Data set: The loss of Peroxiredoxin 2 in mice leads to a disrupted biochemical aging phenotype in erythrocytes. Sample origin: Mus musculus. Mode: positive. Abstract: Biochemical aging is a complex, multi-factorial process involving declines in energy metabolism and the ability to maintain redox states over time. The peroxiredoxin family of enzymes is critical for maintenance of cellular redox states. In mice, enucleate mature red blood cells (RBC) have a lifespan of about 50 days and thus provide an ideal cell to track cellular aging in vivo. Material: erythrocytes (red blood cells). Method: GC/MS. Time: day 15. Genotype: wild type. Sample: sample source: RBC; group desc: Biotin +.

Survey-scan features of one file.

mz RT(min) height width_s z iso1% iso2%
119.1 11.62 1.6e5 1 - - -
106.1 11.62 1.4e5 1 - - -
65.2 11.62 1.3e5 2 - - -
89.2 11.62 1.3e5 1 - - -
79.2 11.62 1.3e5 1 - - -
56.1 11.62 1.3e5 1 - - -
134.2 11.62 1.0e5 1 - - -
103.0 11.62 8.5e4 2 - - -
132.4 11.62 8.5e4 2 - - -
130.9 11.62 7.0e4 2 - - -
116.2 11.62 7.0e4 2 - - -
132.0 11.62 6.9e4 2 - - -
89.9 11.63 1.9e5 1 - - -
54.2 11.63 8.2e4 2 - - -
96.2 11.63 8.0e4 4 - - -
68.0 11.63 7.7e4 1 - - -
83.2 11.63 7.2e4 1 - - -
148.1 11.63 7.4e4 4 - - -
299.1 11.64 1.4e5 3 - - -
193.2 11.65 6.7e4 1 - - -
206.0 11.66 6.6e4 3 - - -
74.2 11.67 9.4e4 6 - - -
75.1 11.68 2.0e5 2 - - -
206.4 11.68 8.0e4 1 - - -
93.0 11.70 1.1e5 2 - - -
298.8 11.70 7.4e4 2 - - -
193.1 11.71 7.8e4 1 - - -
281.2 11.72 1.4e5 4 - - -
221.2 11.73 8.4e4 1 - - -
206.1 11.73 7.5e4 2 - - -
209.1 11.75 1.2e5 2 - - -
96.1 11.75 9.4e4 1 - - -
298.7 11.76 9.1e4 1 - - -
299.7 11.76 7.1e4 2 - - -
191.1 11.76 9.0e4 2 - - -
72.2 11.78 6.6e4 3 - - -
299.1 11.78 1.5e5 5 - - -
75.4 11.80 6.3e4 2 - - -
206.6 11.82 1.3e5 1 - - -
133.0 11.83 7.5e4 3 - - -
